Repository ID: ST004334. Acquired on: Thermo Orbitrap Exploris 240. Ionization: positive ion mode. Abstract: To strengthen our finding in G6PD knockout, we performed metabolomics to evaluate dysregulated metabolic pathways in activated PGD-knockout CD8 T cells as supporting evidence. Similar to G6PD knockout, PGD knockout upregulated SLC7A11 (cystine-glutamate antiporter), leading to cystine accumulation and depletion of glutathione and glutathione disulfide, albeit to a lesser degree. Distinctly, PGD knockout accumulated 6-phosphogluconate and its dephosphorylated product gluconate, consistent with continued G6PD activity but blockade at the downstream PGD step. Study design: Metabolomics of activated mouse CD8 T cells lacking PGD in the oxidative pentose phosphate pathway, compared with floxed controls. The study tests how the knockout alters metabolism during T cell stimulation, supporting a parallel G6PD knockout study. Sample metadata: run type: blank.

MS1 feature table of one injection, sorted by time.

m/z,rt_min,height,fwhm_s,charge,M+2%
200.023,13.37,1.0e5,53,-,-
142.938,13.37,7.1e4,8,-,-
158.012,13.37,5.2e4,57,-,-
175.001,13.37,4.5e4,57,-,-
142.035,13.37,4.0e4,57,-,-
183.061,13.37,2.6e4,57,-,-
256.939,13.37,2.6e4,55,-,-
204.913,13.37,1.8e4,8,-,-
358.950,13.37,1.2e4,8,-,-
180.894,13.37,1.2e4,8,-,-
186.042,13.37,1.2e4,51,-,-
270.884,13.37,1.1e4,10,-,-
195.103,13.37,7.3e3,70,-,-
255.955,13.37,7.1e3,43,-,-
181.978,13.37,5.1e3,33,-,-
349.074,13.37,4.6e3,14,-,-
196.918,13.40,6.3e4,57,-,-
217.011,13.40,9.9e3,74,-,-
201.060,13.40,8.2e3,53,-,-
199.038,13.40,7.9e3,63,-,-
195.918,13.40,7.3e3,47,-,-
343.145,13.40,7.1e3,56,-,-
125.096,13.40,5.8e3,14,-,-
219.017,13.40,5.7e3,16,-,-
183.137,13.40,5.5e3,27,-,-
329.236,13.40,4.5e3,12,-,-
124.024,13.43,1.0e5,63,-,-
231.091,13.43,6.9e4,146,-,-
180.978,13.43,2.4e4,57,-,-
252.144,13.43,1.5e4,64,-,-
300.216,13.43,9.3e3,14,-,-
262.201,13.43,7.4e3,76,-,-
158.585,13.43,5.6e3,23,-,-
216.054,13.43,5.4e3,16,-,-
158.996,13.47,5.0e4,53,-,-
254.959,13.47,1.2e4,59,-,-
213.123,13.47,5.0e3,18,-,-
184.045,13.50,1.2e5,57,1,-
188.175,13.50,8.7e4,63,-,-
231.111,13.50,2.1e4,120,-,-
233.107,13.50,7.4e3,53,-,-
164.016,13.50,5.3e3,45,-,-
156.149,13.53,6.6e4,71,-,-
247.004,13.53,1.6e4,55,-,-
141.005,13.53,7.3e3,43,-,-
310.168,13.56,3.8e4,317,-,-
158.972,13.56,7.8e3,25,-,-
274.125,13.56,6.3e3,63,-,-
132.105,13.56,4.8e3,10,-,-
179.106,13.56,4.7e3,16,-,-
146.165,13.60,1.8e4,55,-,-
206.151,13.60,1.3e4,40,-,-
278.903,13.60,1.0e4,195,-,-
300.149,13.60,8.8e3,203,-,-
195.134,13.60,8.7e3,49,-,-
199.999,13.60,8.4e3,35,-,-
282.172,13.60,7.7e3,140,-,-
144.986,13.60,7.1e3,50,-,-
151.100,13.60,6.8e3,31,-,-
233.088,13.60,6.3e3,39,-,-
172.109,13.60,5.4e3,12,-,-
298.153,13.63,2.0e4,261,-,-
230.099,13.63,1.1e4,177,-,-
218.936,13.63,9.6e3,63,-,-
300.927,13.63,6.4e3,33,-,-
338.870,13.63,5.5e3,18,-,-
364.866,13.63,5.1e3,12,-,-
234.170,13.66,5.0e4,65,-,-
158.165,13.66,2.1e4,122,-,-
197.128,13.66,9.8e3,24,-,-
322.070,13.66,9.1e3,10,-,-
156.948,13.66,7.6e3,29,-,-
318.938,13.66,5.3e3,12,-,-
195.117,13.70,3.9e4,27,-,-
162.907,13.70,1.5e4,8,-,-
300.216,13.70,8.2e3,8,-,-
199.096,13.70,6.2e3,60,-,-
165.021,13.70,5.4e3,17,-,-
200.164,13.70,5.3e3,24,-,-
206.138,13.73,8.1e4,13,-,-
281.048,13.73,7.0e4,25,-,-
263.037,13.73,2.9e4,37,-,-
359.124,13.73,2.4e4,81,-,-
229.050,13.73,2.1e4,57,-,-
189.073,13.73,1.6e4,85,-,-
396.915,13.73,1.4e4,195,-,-
391.960,13.73,9.7e3,35,-,-
430.161,13.73,8.7e3,51,-,-
316.978,13.73,7.7e3,33,-,-
205.034,13.73,6.4e3,32,-,-
235.061,13.73,6.3e3,43,-,-
474.893,13.73,5.7e3,23,-,-
191.073,13.73,4.9e3,21,-,-
239.001,13.76,7.6e4,42,-,-
259.021,13.76,1.1e4,59,-,-
291.071,13.76,7.7e3,73,-,-
386.124,13.76,6.4e3,113,-,-
359.025,13.76,6.1e3,8,-,-
174.972,13.76,6.0e3,30,-,-
202.072,13.76,5.1e3,22,-,-
508.003,13.79,8.9e3,35,-,-
300.215,13.79,8.9e3,38,-,-
320.884,13.79,8.1e3,20,-,-
264.889,13.79,7.6e3,7,-,-
224.044,13.79,7.1e3,41,-,-
164.078,13.79,6.2e3,33,-,-
270.170,13.79,5.6e3,29,-,-
213.148,13.79,5.3e3,19,-,-
157.088,13.82,7.9e3,13,-,-
208.118,13.82,7.6e3,61,-,-
236.899,13.82,6.9e3,42,-,-
358.171,13.82,6.7e3,84,-,-
125.096,13.82,5.7e3,11,-,-
360.858,13.85,2.1e4,89,-,-
241.031,13.85,9.9e3,42,-,-
158.921,13.85,9.2e3,51,-,-
174.087,13.85,8.4e3,77,-,-
134.044,13.85,7.5e3,30,-,-
132.065,13.85,7.5e3,54,-,-
504.853,13.85,7.0e3,78,-,-
185.080,13.85,6.5e3,31,-,-
280.175,13.85,5.7e3,13,-,-
133.097,13.85,5.7e3,15,-,-
194.102,13.88,3.0e4,40,-,-
130.050,13.88,1.6e4,29,-,-
166.107,13.88,1.4e4,93,-,-
378.212,13.88,8.3e3,322,-,-
310.132,13.88,6.4e3,38,-,-
197.988,13.88,6.0e3,46,-,-
300.891,13.91,4.6e4,90,-,-
380.858,13.91,2.6e4,88,-,-
283.171,13.91,1.8e4,16,-,-
303.149,13.91,1.1e4,219,-,-
482.872,13.91,9.0e3,87,-,-
319.132,13.91,7.8e3,99,-,-
142.086,13.91,7.7e3,131,-,-
400.897,13.91,7.5e3,59,-,-
148.060,13.91,7.3e3,24,-,-
140.107,13.91,6.9e3,28,-,-
315.253,13.91,6.9e3,136,-,-
484.832,13.91,6.5e3,25,-,-
192.105,13.91,6.5e3,85,-,-
224.094,13.91,6.1e3,62,-,-
133.060,13.91,5.9e3,13,-,-
180.086,13.94,1.3e4,35,-,-
300.215,13.94,1.1e4,59,-,-
507.281,13.94,9.6e3,406,-,-
408.179,13.94,7.6e3,88,-,-
158.585,13.94,7.4e3,77,-,-
234.097,13.94,7.3e3,11,-,-
364.142,13.94,7.1e3,50,-,-
228.123,13.94,5.8e3,45,-,-
161.133,13.94,5.5e3,13,-,-
213.159,13.94,5.4e3,13,-,-
288.253,13.97,5.4e4,260,-,-
372.150,13.97,1.1e4,133,-,-
422.905,13.97,8.9e3,86,-,-
440.890,13.97,5.5e3,9,-,-
195.118,14.00,4.0e4,37,-,-
239.142,14.00,3.1e4,97,-,-
221.897,14.00,2.8e4,113,-,-
240.925,14.00,2.0e4,86,-,-
228.195,14.00,1.4e4,179,-,-
338.942,14.00,6.4e3,25,-,-
338.146,14.00,6.1e3,35,-,-
239.146,14.03,8.4e4,16,-,-
283.115,14.03,7.4e3,85,-,-
324.201,14.03,7.1e3,24,-,-
276.180,14.03,5.7e3,32,-,-
184.073,14.06,1.3e5,11,-,-
464.860,14.06,7.9e3,80,-,-
190.107,14.06,7.9e3,109,-,-
285.122,14.06,6.9e3,37,-,-
244.190,14.06,6.5e3,77,-,-
147.091,14.06,6.4e3,11,-,-
321.131,14.06,6.3e3,27,-,-
216.123,14.06,6.3e3,25,-,-
482.842,14.06,6.2e3,27,-,-
482.405,14.06,6.2e3,30,-,-
209.153,14.06,6.1e3,34,-,-
542.838,14.06,6.0e3,25,-,-
238.200,14.06,5.8e3,16,-,-
185.165,14.09,1.3e5,91,1,-
131.118,14.09,6.5e4,191,-,-
149.013,14.09,5.3e4,82,-,-
328.233,14.09,5.1e4,155,1,-
274.133,14.09,3.2e4,206,-,-
151.011,14.09,2.0e4,86,-,-
285.210,14.09,1.8e4,104,-,-
223.191,14.09,1.8e4,16,-,-
328.200,14.09,1.4e4,66,-,-
440.824,14.09,1.3e4,86,-,-
251.223,14.09,1.2e4,69,-,-
324.147,14.09,8.6e3,368,-,-
164.128,14.09,8.6e3,39,-,-
180.903,14.09,8.4e3,42,-,-
304.162,14.09,7.9e3,202,-,-
172.109,14.09,7.8e3,36,-,-
382.153,14.09,7.5e3,48,-,-
354.158,14.09,7.2e3,70,-,-
